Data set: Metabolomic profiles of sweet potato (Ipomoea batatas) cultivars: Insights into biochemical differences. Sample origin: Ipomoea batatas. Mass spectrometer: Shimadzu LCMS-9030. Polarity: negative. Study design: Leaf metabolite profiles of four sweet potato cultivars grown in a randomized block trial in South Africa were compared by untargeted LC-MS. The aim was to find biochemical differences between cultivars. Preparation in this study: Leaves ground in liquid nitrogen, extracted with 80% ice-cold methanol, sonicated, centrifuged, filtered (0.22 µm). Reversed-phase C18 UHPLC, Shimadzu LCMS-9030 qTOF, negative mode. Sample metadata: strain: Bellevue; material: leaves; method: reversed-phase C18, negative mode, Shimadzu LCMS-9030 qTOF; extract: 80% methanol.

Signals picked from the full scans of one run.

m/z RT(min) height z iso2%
489.2550 8.09 1.2e3 1 -
303.2004 8.10 1.2e3 - -
421.5946 8.10 1.3e3 - -
952.4225 8.10 9.7e2 - -
421.7816 8.10 1.6e3 - -
541.1393 8.10 9.8e2 - -
421.5847 8.10 9.2e2 - -
479.2254 8.11 2.4e3 1 62
448.4412 8.11 1.9e3 - -
449.7565 8.11 1.6e3 - -
991.4094 8.11 1.1e3 - -
280.1769 8.11 2.1e3 - -
421.7357 8.11 1.6e3 - -
422.7054 8.11 1.5e3 - -
421.4762 8.11 1.0e3 - -
422.4604 8.12 1.5e3 1 -
421.1744 8.12 1.1e3 - -
562.1640 8.12 9.6e2 - -
479.2254 8.12 2.4e3 - -
421.8927 8.13 1.6e3 - -
447.7765 8.13 2.3e3 - -
421.8077 8.14 1.8e3 3 -
447.7609 8.14 1.7e3 - -
422.5889 8.14 1.4e3 - -
421.8354 8.14 1.8e3 - -
540.1366 8.14 2.5e3 - -
421.6993 8.14 2.4e3 - -
421.6680 8.14 1.4e3 - -
519.1681 8.14 1.4e3 - -
422.5355 8.14 1.2e3 - -
542.1358 8.14 1.2e3 - -
421.7720 8.15 2.4e3 - -
447.9928 8.15 1.8e3 - -
504.1599 8.15 1.4e3 - -
421.5929 8.16 1.5e3 - -
422.6330 8.16 1.2e3 - -
447.1729 8.16 2.3e3 - -
422.4604 8.16 1.5e3 - -
865.4641 8.16 3.0e3 1 -
523.1653 8.17 2.5e3 - -
447.4787 8.17 1.3e3 - -
448.3670 8.17 3.4e3 - -
447.5662 8.17 2.1e3 - -
447.6214 8.17 1.6e3 - -
421.8145 8.18 2.9e3 - -
421.9281 8.18 9.8e2 - -
844.4857 8.18 2.8e3 - -
422.6818 8.18 1.7e3 3 -
422.0016 8.18 1.6e3 - -
447.8862 8.18 1.4e3 - -
422.7322 8.18 1.4e3 - -
448.1459 8.18 1.2e3 - -
449.7410 8.18 9.2e2 - -
422.3624 8.19 1.7e3 - -
422.3874 8.19 1.7e3 - -
659.2600 8.19 1.6e3 - -
421.8540 8.19 1.0e3 - -
613.2447 8.19 9.5e2 - -
422.6588 8.20 1.3e3 - -
421.9714 8.20 1.3e3 - -
422.0166 8.20 1.2e3 - -
421.7582 8.20 1.0e3 - -
448.1318 8.20 1.0e3 - -
422.7608 8.20 1.1e3 - -
447.1899 8.21 1.9e3 - -
421.3987 8.21 1.9e3 3 -
448.3803 8.21 1.5e3 - -
422.6083 8.21 1.5e3 - -
421.8045 8.21 1.4e3 - -
421.9150 8.21 1.2e3 - -
421.4751 8.21 1.0e3 - -
421.5860 8.21 1.2e3 - -
422.1773 8.21 1.2e3 3 -
448.0862 8.21 1.1e3 - -
447.8234 8.22 1.8e3 - -
653.3029 8.22 1.7e3 1 -
422.5862 8.22 1.1e3 - -
519.2142 8.23 1.9e3 - -
505.2107 8.23 1.6e3 - -
421.7882 8.23 1.4e3 - -
134.8944 8.23 1.3e3 - -
421.9417 8.23 1.2e3 - -
447.5289 8.23 1.2e3 - -
837.4856 8.23 1.1e3 - -
421.6137 8.23 1.0e3 - -
422.8500 8.23 9.4e2 - -
447.4349 8.23 1.1e3 - -
490.2283 8.24 2.7e3 - -
424.2456 8.24 2.4e3 - -
447.8532 8.24 1.6e3 - -
447.6055 8.24 1.5e3 - -
421.6716 8.24 1.4e3 - -
479.1955 8.24 1.2e3 - -
421.4632 8.25 2.5e3 - -
422.5630 8.25 1.2e3 - -
421.6586 8.25 1.0e3 - -
448.3961 8.26 3.3e3 - -
447.8377 8.26 1.8e3 - -
421.5380 8.26 1.4e3 - -
447.8672 8.26 1.7e3 - -
